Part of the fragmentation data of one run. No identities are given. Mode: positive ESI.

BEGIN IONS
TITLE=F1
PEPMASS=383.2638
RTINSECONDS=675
160.998 9
188.114 9
191.065 8
228.077 12
232.149 9
245.132 10
315.214 26
317.206 15
342.162 9
342.222 100
343.223 48
344.217 45
345.221 10
381.224 11
END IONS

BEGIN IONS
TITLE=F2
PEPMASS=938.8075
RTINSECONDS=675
158.959 13
226.950 100
230.983 11
237.994 10
430.912 16
452.965 10
508.571 22
509.581 16
522.596 47
523.599 11
566.885 16
623.307 12
770.842 23
803.819 11
END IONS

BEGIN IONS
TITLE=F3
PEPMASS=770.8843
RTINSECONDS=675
158.965 14
226.951 100
265.960 10
294.945 7
362.924 19
430.913 16
469.915 14
498.899 28
566.891 16
634.876 20
636.903 7
767.440 9
767.541 8
768.420 7
END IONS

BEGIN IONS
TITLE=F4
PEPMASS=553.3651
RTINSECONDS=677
156.075 5
226.949 6
386.157 5
430.925 5
441.216 15
482.269 6
497.278 100
498.279 33
499.279 8
550.633 8
550.791 4
551.354 59
551.428 4
551.829 6
END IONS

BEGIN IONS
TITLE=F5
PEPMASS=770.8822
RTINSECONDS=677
158.967 16
226.951 100
228.955 13
265.966 11
268.970 9
362.926 42
430.919 17
498.896 33
522.591 8
542.561 10
566.886 14
568.904 10
634.872 27
702.865 19
END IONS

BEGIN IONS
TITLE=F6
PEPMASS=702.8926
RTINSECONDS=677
158.965 33
187.008 11
226.950 100
294.938 13
362.929 24
401.944 10
401.976 11
430.910 90
498.902 18
499.284 12
566.888 19
634.895 12
700.408 12
701.390 18
END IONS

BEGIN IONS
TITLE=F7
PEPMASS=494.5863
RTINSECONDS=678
127.147 13
158.966 19
190.905 13
226.950 53
242.282 35
271.314 14
453.477 14
455.312 100
456.320 19
463.278 17
490.810 18
491.365 15
492.289 28
492.536 16
END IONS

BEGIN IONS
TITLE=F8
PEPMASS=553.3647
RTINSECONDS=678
129.988 9
331.173 8
441.213 17
442.212 11
497.277 100
497.360 8
498.285 35
499.288 12
550.626 21
551.354 79
551.434 8
551.629 14
551.834 13
553.367 14
END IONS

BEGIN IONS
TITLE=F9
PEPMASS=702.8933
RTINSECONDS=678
90.977 10
158.963 40
176.141 8
226.951 64
229.139 8
236.994 8
271.073 21
362.921 13
408.779 8
430.911 100
467.235 8
498.900 15
566.889 12
699.585 15
END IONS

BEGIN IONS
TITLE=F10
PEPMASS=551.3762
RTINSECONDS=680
107.964 28
265.969 26
296.290 26
317.921 26
341.224 26
417.165 28
417.743 33
441.222 26
466.334 26
481.254 100
482.269 31
497.276 33
508.359 41
519.307 28
END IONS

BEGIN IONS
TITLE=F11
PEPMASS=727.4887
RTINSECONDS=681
141.052 35
226.952 83
252.877 51
456.840 34
525.297 30
592.804 36
634.896 29
663.430 37
685.434 100
686.442 89
687.422 38
724.470 35
724.725 33
725.439 77
END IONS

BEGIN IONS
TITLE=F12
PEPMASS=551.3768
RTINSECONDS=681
108.080 37
122.100 46
176.131 44
231.138 37
313.988 37
320.175 42
413.266 40
425.225 39
481.261 100
484.341 51
497.285 53
498.281 38
518.315 39
549.424 37
END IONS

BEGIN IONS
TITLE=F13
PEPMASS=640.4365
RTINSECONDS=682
107.073 47
108.081 58
226.953 100
233.084 58
283.280 49
284.266 46
362.927 46
504.952 54
553.341 48
558.262 52
566.596 47
569.312 61
570.315 54
572.925 47
END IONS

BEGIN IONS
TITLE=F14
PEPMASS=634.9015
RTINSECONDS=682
133.084 11
158.963 58
226.951 100
265.962 12
294.934 10
333.935 10
362.927 29
364.924 10
430.915 53
431.907 9
569.319 16
570.314 23
570.394 10
633.355 13
END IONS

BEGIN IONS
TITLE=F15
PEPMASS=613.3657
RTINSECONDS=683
135.004 69
226.953 91
268.309 64
283.280 83
362.920 64
382.304 66
420.882 56
434.888 63
441.248 56
478.284 56
486.918 60
521.619 73
543.267 71
611.410 100
END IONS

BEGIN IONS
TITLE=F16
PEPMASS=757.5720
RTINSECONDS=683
158.962 28
214.157 32
226.952 94
265.956 39
269.964 32
283.076 32
300.101 28
323.259 30
336.935 27
343.062 31
362.924 28
482.873 27
738.653 34
755.455 100
END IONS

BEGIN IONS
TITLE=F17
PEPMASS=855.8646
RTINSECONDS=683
158.965 33
159.970 17
226.950 100
362.915 17
389.202 19
394.939 18
430.916 28
438.503 20
439.503 20
447.115 19
530.331 18
582.877 22
692.862 19
708.410 19
END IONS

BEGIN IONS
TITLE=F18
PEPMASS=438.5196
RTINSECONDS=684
119.949 52
129.988 100
212.776 56
213.107 54
216.927 59
242.279 54
291.342 52
304.933 55
315.161 69
371.151 56
407.429 56
420.465 53
424.125 52
435.266 52
END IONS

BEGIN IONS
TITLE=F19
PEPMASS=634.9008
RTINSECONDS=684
158.964 50
226.951 100
294.939 14
297.076 11
362.926 44
363.930 10
378.338 11
430.913 38
431.917 16
469.331 11
498.894 21
566.883 13
569.312 16
633.301 10
END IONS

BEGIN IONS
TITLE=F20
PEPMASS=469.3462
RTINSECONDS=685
119.084 52
129.993 67
201.071 55
210.118 72
226.951 93
243.126 54
251.104 59
297.100 52
315.348 54
319.133 52
341.186 60
427.004 54
467.101 63
467.369 100
END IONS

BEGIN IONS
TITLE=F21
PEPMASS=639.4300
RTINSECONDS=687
158.966 28
197.012 24
226.951 71
265.961 38
270.983 24
283.261 42
294.939 29
364.949 22
413.268 29
476.387 23
520.575 33
569.310 100
570.312 37
595.399 24
END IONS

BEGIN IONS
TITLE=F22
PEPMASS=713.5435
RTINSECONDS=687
158.966 65
159.965 39
191.185 37
216.925 35
226.951 83
260.885 36
265.970 50
308.888 39
311.298 45
333.944 36
430.926 40
640.741 35
681.405 37
711.425 100
END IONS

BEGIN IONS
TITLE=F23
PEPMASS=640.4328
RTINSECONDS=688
122.093 57
194.903 46
200.956 47
283.265 100
301.173 56
329.169 48
372.964 60
430.912 92
504.916 52
510.246 48
626.562 53
637.360 56
637.422 72
638.186 57
END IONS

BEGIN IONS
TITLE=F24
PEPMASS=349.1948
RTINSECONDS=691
128.145 71
160.131 97
218.176 73
224.028 65
227.203 67
261.133 71
274.110 73
301.211 61
303.242 71
347.129 82
347.170 100
347.197 79
END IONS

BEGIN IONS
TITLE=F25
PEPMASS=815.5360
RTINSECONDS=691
121.069 47
158.964 35
197.972 35
200.954 44
226.950 100
245.066 39
270.984 42
273.185 39
420.881 39
676.896 37
693.470 36
743.488 36
812.525 40
813.450 42
END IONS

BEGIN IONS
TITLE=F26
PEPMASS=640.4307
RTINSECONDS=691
90.976 38
156.076 30
157.080 30
158.961 31
200.955 48
226.956 81
238.040 30
283.258 35
431.240 34
553.828 31
569.312 100
570.322 35
638.369 34
638.682 37
END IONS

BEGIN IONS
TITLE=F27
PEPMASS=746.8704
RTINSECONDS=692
159.968 66
184.885 53
226.954 100
242.934 72
252.973 83
286.814 56
300.980 52
392.250 60
406.943 63
456.993 65
582.863 60
683.442 65
709.389 60
744.845 74
END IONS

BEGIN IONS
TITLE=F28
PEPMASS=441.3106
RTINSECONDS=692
127.113 5
158.964 6
215.256 6
217.155 5
226.949 8
261.925 5
275.117 6
333.056 7
400.255 5
438.237 13
438.503 100
439.234 10
439.326 5
439.505 86
END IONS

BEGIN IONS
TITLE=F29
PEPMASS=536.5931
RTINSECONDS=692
122.097 53
167.150 65
177.178 52
200.962 64
226.951 51
263.884 52
265.963 100
284.297 99
285.294 69
381.801 52
520.574 71
533.560 52
534.549 81
534.586 88
END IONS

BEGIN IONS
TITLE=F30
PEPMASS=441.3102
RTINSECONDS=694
260.892 11
275.103 10
277.114 11
286.307 14
306.902 13
339.213 11
357.141 10
371.165 19
437.231 15
438.244 21
438.503 100
439.208 18
439.289 14
439.505 88
END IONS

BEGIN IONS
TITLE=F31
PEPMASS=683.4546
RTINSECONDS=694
151.149 50
206.992 44
226.951 70
300.059 48
305.158 43
325.071 44
331.173 48
379.914 45
495.278 47
587.995 48
606.861 44
613.352 100
679.409 51
681.418 63
END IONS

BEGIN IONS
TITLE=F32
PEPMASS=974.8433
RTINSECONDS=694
158.964 14
226.951 100
243.949 14
265.961 18
362.927 28
430.908 11
441.295 16
498.891 15
522.596 16
566.892 11
702.853 13
703.863 12
770.860 14
838.834 18
END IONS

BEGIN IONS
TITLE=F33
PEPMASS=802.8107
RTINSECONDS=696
158.963 43
226.950 100
239.963 12
243.943 13
247.117 11
254.952 13
362.926 36
430.915 16
498.898 33
498.968 11
634.879 26
700.357 15
799.493 21
800.478 15
END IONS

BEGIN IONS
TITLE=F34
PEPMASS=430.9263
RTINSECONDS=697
158.964 13
226.759 5
226.951 100
227.954 7
294.936 15
295.951 4
343.154 5
362.188 6
362.919 7
415.249 5
428.224 11
429.171 5
429.252 6
429.316 18
END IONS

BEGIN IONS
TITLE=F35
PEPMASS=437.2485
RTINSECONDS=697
165.016 60
184.894 63
214.255 53
242.283 51
252.877 96
285.101 72
320.856 53
345.347 70
428.286 66
434.248 51
434.283 89
435.217 75
435.289 100
435.376 67
END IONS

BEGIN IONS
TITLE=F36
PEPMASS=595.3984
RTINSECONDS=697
158.964 46
184.889 26
189.083 35
226.949 100
268.301 40
282.308 40
320.860 43
362.924 33
430.919 34
456.846 35
514.946 26
525.286 90
526.295 27
593.623 29
END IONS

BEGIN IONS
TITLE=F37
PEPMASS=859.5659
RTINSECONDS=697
129.985 23
158.963 43
226.952 100
236.979 26
311.921 26
362.924 28
430.912 32
431.919 25
438.500 52
442.287 32
508.590 25
662.918 25
719.016 23
789.881 25
END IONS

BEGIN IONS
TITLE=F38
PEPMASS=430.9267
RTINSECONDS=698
158.964 24
184.883 11
215.054 7
226.951 100
227.956 14
228.956 6
235.049 7
320.863 7
362.156 7
415.248 10
428.376 6
429.255 15
429.316 35
429.378 7
END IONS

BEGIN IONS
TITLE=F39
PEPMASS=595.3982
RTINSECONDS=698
226.952 100
283.269 23
294.939 56
320.866 33
354.057 29
362.926 69
464.516 27
492.580 27
525.284 47
526.300 91
547.263 28
566.894 24
593.248 31
593.368 35
END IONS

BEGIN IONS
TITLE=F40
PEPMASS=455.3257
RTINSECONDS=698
129.050 17
201.055 18
289.083 23
298.922 22
319.185 21
385.145 18
387.233 17
412.331 17
419.761 22
452.140 17
452.516 100
453.256 19
453.299 17
453.520 62
END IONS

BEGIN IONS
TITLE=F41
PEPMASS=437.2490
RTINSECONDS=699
72.939 59
171.101 64
173.051 54
196.134 54
226.948 55
300.963 92
354.121 61
369.243 57
374.277 59
434.213 57
434.284 68
435.226 100
435.288 82
435.336 86
END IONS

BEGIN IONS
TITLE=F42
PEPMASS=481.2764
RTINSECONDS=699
149.030 31
176.024 32
186.086 31
226.954 62
265.956 29
277.028 30
345.243 28
358.188 29
438.472 28
441.293 100
443.305 30
474.809 36
479.240 31
479.771 29
END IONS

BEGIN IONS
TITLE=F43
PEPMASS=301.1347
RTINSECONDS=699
91.054 63
94.066 57
177.111 62
184.887 74
186.898 58
232.975 49
235.080 46
252.881 100
259.112 49
265.253 49
283.186 67
298.173 47
299.111 93
299.217 62
END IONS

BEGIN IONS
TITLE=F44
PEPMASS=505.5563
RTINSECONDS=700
111.120 36
187.901 27
189.092 33
232.983 40
256.300 52
257.311 32
320.872 34
381.199 30
433.741 34
437.109 26
437.237 100
441.301 42
503.279 36
503.319 62
END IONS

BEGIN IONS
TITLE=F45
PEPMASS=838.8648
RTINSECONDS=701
158.963 25
226.952 100
265.960 19
291.854 12
362.927 37
430.910 30
431.917 13
498.901 17
537.907 12
566.890 45
634.878 16
702.855 51
770.844 21
771.493 15
END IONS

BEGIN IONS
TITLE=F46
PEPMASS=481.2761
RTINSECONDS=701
149.028 28
203.092 27
254.288 24
256.262 27
271.089 30
279.934 33
281.888 24
356.894 27
388.664 32
415.044 25
435.374 25
441.295 100
442.307 62
478.532 25
END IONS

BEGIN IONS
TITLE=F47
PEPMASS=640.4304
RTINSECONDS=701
158.965 67
240.901 68
283.262 100
298.974 59
312.294 59
379.918 65
380.326 59
396.007 65
404.930 62
498.908 64
504.980 55
543.425 71
569.310 96
606.382 63
END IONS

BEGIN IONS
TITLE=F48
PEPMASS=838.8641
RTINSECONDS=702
131.104 10
158.962 26
226.951 100
243.943 17
362.925 50
430.913 45
498.900 16
537.912 14
566.888 59
621.899 11
634.866 18
702.860 44
770.857 16
771.485 18
END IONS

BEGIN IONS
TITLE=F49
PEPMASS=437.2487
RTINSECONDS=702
111.083 72
129.986 57
149.025 54
152.141 70
236.997 70
238.288 54
252.874 60
258.910 54
295.998 63
317.211 60
346.079 81
380.873 61
434.207 100
434.279 91
END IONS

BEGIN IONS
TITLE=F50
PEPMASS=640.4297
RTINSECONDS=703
123.094 39
158.968 43
159.966 38
226.952 62
243.938 42
265.949 39
311.298 56
351.147 38
511.227 40
569.314 100
571.318 58
636.679 48
637.945 41
638.216 66
END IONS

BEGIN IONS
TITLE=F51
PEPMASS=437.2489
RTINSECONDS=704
149.021 62
171.060 77
174.110 75
184.904 66
197.974 63
216.911 62
239.146 69
243.288 62
270.974 63
308.162 69
319.203 77
371.165 92
434.285 100
435.299 75
END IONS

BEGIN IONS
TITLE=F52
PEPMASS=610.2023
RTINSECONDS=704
147.064 28
221.089 29
226.952 16
267.001 20
268.006 15
281.049 23
282.315 18
285.009 25
355.070 100
356.069 33
357.070 15
371.097 25
608.463 15
608.663 24
END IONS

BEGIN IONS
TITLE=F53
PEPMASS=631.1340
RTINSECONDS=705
108.079 11
132.983 11
158.964 63
226.950 100
362.924 86
363.930 16
430.912 57
498.906 21
507.281 11
595.372 13
608.741 11
627.374 14
628.362 15
628.441 12
END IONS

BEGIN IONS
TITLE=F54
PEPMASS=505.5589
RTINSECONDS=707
165.011 58
173.040 28
188.069 49
265.956 33
270.330 33
282.321 35
287.154 34
421.223 30
437.237 100
438.238 29
442.757 31
502.772 32
503.279 68
503.488 35
END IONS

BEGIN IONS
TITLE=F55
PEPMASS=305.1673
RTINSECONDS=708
129.985 34
155.810 28
187.189 29
188.987 28
303.106 100
303.135 91
END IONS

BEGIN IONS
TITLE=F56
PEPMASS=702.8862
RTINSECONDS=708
158.963 37
226.952 61
227.955 12
238.233 9
253.954 10
257.071 10
266.284 9
362.925 34
421.292 9
430.913 100
431.911 13
498.897 32
566.885 28
701.384 17
END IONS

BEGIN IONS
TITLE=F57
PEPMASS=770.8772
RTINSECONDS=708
158.963 44
160.137 11
226.950 100
227.958 13
257.097 10
294.940 13
362.925 16
388.857 11
430.912 33
498.898 54
566.894 25
568.899 14
634.878 26
702.856 14
END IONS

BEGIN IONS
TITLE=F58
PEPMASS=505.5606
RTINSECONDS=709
118.100 36
165.014 32
226.952 30
256.297 35
309.126 28
353.211 27
381.192 26
434.509 31
437.232 100
441.289 37
459.214 27
485.328 28
496.815 28
503.285 57
END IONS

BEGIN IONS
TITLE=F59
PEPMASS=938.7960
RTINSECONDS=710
200.959 10
226.951 100
265.961 15
283.269 10
362.928 24
430.912 33
494.563 17
498.895 17
508.589 12
522.596 40
523.600 17
566.887 15
636.895 11
770.857 20
END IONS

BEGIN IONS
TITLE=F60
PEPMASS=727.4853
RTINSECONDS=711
226.952 52
252.877 27
265.966 22
298.911 26
320.873 23
436.906 22
436.935 22
461.051 23
531.219 22
658.957 27
684.396 23
685.434 100
686.440 75
723.454 28
END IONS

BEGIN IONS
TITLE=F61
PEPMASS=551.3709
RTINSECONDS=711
158.960 32
226.951 49
269.315 30
282.321 30
401.933 30
426.212 39
481.258 100
482.275 49
484.263 36
532.536 47
548.585 45
548.840 36
549.341 54
549.848 32
END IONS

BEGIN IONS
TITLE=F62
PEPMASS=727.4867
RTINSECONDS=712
119.086 24
226.952 31
241.072 25
309.163 23
311.249 23
320.864 40
430.910 24
498.887 24
524.588 23
604.092 22
685.439 100
686.435 50
687.452 31
725.344 24
END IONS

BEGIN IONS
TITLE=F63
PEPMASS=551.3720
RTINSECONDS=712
189.137 33
209.043 51
219.078 32
282.331 29
298.310 37
298.361 32
481.262 100
482.259 28
503.242 30
509.562 48
509.741 32
534.990 29
548.581 38
549.614 45
END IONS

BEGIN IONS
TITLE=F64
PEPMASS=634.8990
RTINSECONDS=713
158.964 55
226.951 100
227.954 11
228.960 11
244.172 9
265.962 9
294.940 12
362.929 54
363.934 10
430.912 51
431.928 14
498.898 19
566.883 11
570.316 13
END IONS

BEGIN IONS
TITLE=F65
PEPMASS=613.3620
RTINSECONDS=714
94.061 54
129.989 66
222.087 61
226.950 100
265.099 53
286.011 53
295.111 52
310.319 58
319.134 58
345.160 56
356.066 56
359.310 52
577.401 53
611.308 93
END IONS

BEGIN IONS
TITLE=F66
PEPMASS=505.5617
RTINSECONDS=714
197.985 38
211.137 40
226.956 71
245.099 38
287.156 42
302.988 66
371.171 48
378.115 40
395.716 47
423.074 40
437.233 100
437.275 44
438.240 82
503.284 50
END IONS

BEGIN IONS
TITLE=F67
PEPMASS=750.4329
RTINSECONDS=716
122.097 8
158.967 13
226.951 19
345.241 8
430.912 10
683.429 12
693.347 15
709.378 100
710.387 28
711.380 60
712.386 25
746.706 10
746.849 23
747.851 34
END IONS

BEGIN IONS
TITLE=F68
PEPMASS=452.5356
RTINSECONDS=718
158.967 72
208.919 67
210.816 89
242.280 89
254.282 100
273.085 89
314.958 81
385.178 80
393.205 61
394.191 65
404.918 96
413.266 59
414.270 69
450.246 85
END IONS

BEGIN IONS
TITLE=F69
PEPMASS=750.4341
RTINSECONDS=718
430.905 10
613.335 5
683.440 9
693.355 7
695.350 10
709.378 100
710.381 62
711.377 38
712.386 30
713.384 7
713.424 6
746.848 15
747.847 11
748.853 7
END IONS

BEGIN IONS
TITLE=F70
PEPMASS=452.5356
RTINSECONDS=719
158.965 100
177.112 55
224.057 55
226.959 61
265.961 52
385.233 66
387.222 52
413.260 53
419.752 82
447.280 51
447.312 48
449.200 47
450.285 55
450.417 62
END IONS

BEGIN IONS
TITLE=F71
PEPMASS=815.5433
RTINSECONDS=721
150.132 38
158.964 30
200.961 33
226.951 100
285.018 36
355.217 34
362.920 42
462.875 40
523.596 48
737.505 31
752.533 33
811.545 36
812.773 41
813.686 40
END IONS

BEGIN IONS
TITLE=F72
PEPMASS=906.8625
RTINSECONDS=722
158.963 29
226.951 100
294.933 18
362.926 35
430.916 47
494.561 12
498.896 23
634.881 29
635.882 19
702.856 16
770.858 18
838.839 20
903.564 24
904.557 23
END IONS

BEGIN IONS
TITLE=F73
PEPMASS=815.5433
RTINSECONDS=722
158.965 73
209.051 34
226.952 100
227.960 54
243.947 33
265.963 41
268.299 32
331.228 32
430.922 32
431.918 36
469.965 39
738.504 36
762.874 32
813.516 33
END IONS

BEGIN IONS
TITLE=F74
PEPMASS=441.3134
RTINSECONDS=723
116.054 35
171.074 38
286.313 32
304.982 27
315.157 46
331.167 36
365.100 30
372.166 28
396.418 26
438.240 100
438.500 68
439.242 32
439.357 29
439.506 43
END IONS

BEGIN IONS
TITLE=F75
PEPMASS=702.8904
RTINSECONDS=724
147.118 14
158.962 30
226.952 100
289.098 15
305.074 14
345.161 23
362.927 55
401.225 20
402.234 12
430.914 59
498.903 22
566.891 22
634.871 12
701.387 25
END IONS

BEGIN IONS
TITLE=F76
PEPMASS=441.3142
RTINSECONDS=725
187.052 27
206.762 27
240.896 27
270.992 29
286.309 26
287.315 26
357.146 32
376.128 26
399.954 26
437.945 34
438.242 36
438.507 100
439.287 33
439.464 29
END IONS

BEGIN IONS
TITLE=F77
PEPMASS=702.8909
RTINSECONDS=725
147.118 32
158.965 46
226.951 96
289.100 33
345.163 45
347.172 13
348.082 16
362.927 48
401.223 28
401.936 15
430.914 100
498.902 29
566.890 22
634.880 16
END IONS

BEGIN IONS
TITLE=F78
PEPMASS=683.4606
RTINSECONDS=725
158.964 62
171.064 29
226.949 100
266.991 32
276.997 32
285.005 30
311.301 44
348.046 32
362.932 33
401.994 30
430.913 44
613.340 62
680.415 45
681.422 75
END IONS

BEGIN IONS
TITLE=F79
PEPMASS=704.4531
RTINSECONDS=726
147.115 15
158.965 51
226.952 100
289.100 43
345.164 88
346.165 14
361.135 18
362.925 53
401.226 29
430.916 81
431.915 15
432.917 16
498.903 24
566.889 21
END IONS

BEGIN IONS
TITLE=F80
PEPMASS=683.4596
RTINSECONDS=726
135.079 32
158.965 31
209.050 45
258.950 30
265.963 69
324.983 30
326.085 33
355.069 45
362.947 32
481.271 31
494.578 41
614.337 38
680.329 31
681.406 100
END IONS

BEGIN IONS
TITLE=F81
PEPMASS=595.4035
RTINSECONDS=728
107.967 35
158.964 54
184.895 57
226.950 98
226.970 65
256.962 67
322.988 38
325.902 40
362.926 100
437.246 36
525.293 67
526.296 62
592.380 54
593.481 65
END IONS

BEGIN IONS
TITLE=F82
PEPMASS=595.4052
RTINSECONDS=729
174.955 46
226.950 100
242.281 50
268.296 79
282.312 73
307.266 45
362.923 70
430.915 50
466.535 47
482.537 88
492.558 60
525.287 94
533.245 51
593.491 55
END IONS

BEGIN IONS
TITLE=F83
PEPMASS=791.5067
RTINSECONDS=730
158.965 22
226.952 25
379.822 13
533.254 62
534.255 22
535.258 23
593.274 100
594.279 50
595.285 13
709.379 51
710.389 28
711.380 73
712.365 12
773.460 12
END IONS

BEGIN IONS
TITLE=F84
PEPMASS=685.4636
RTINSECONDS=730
158.960 10
223.077 6
239.097 8
240.090 7
265.957 7
332.990 6
341.017 7
359.033 7
378.908 6
421.297 7
430.085 8
483.979 7
682.429 8
683.433 100
END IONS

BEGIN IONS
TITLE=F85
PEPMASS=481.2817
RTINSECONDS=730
158.954 21
165.096 23
226.964 20
254.275 20
258.894 26
265.966 28
284.289 20
296.996 20
362.938 23
388.852 23
398.162 22
441.296 100
479.269 26
479.450 25
END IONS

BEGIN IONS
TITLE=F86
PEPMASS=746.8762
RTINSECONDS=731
693.345 5
694.353 3
709.380 100
710.383 32
711.379 14
END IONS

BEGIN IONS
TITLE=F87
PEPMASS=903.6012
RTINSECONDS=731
158.967 14
186.124 12
226.952 100
241.166 12
294.939 12
362.924 18
430.914 39
498.898 35
550.166 14
566.888 18
634.879 23
702.864 31
704.853 10
770.845 28
END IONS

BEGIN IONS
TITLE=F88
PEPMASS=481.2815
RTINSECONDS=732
133.085 16
166.085 17
184.894 17
226.960 21
254.281 27
342.207 17
378.194 16
410.939 19
416.959 18
420.322 17
441.297 100
442.302 42
453.363 18
478.516 19
END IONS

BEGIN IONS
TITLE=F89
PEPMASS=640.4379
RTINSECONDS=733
106.066 68
129.985 78
158.965 93
184.113 61
200.949 100
215.093 61
242.925 61
284.266 66
527.283 62
565.293 57
569.312 63
570.322 87
638.421 68
638.658 69
END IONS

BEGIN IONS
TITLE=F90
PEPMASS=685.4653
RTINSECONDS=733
226.950 22
497.279 10
683.435 100
END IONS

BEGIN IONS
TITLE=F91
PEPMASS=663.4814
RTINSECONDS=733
158.966 32
226.950 62
362.927 27
383.139 38
439.201 100
440.206 46
495.265 88
496.270 41
497.272 16
551.329 16
552.337 16
607.389 23
608.395 15
634.876 12
END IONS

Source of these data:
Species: Cyanobacteria
MS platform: maXis
Preparation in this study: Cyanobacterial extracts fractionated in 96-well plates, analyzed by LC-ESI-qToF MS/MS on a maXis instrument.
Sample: method: LC-ESI-qToF MS/MS, maXis
Project: Cyanobacteria
Repository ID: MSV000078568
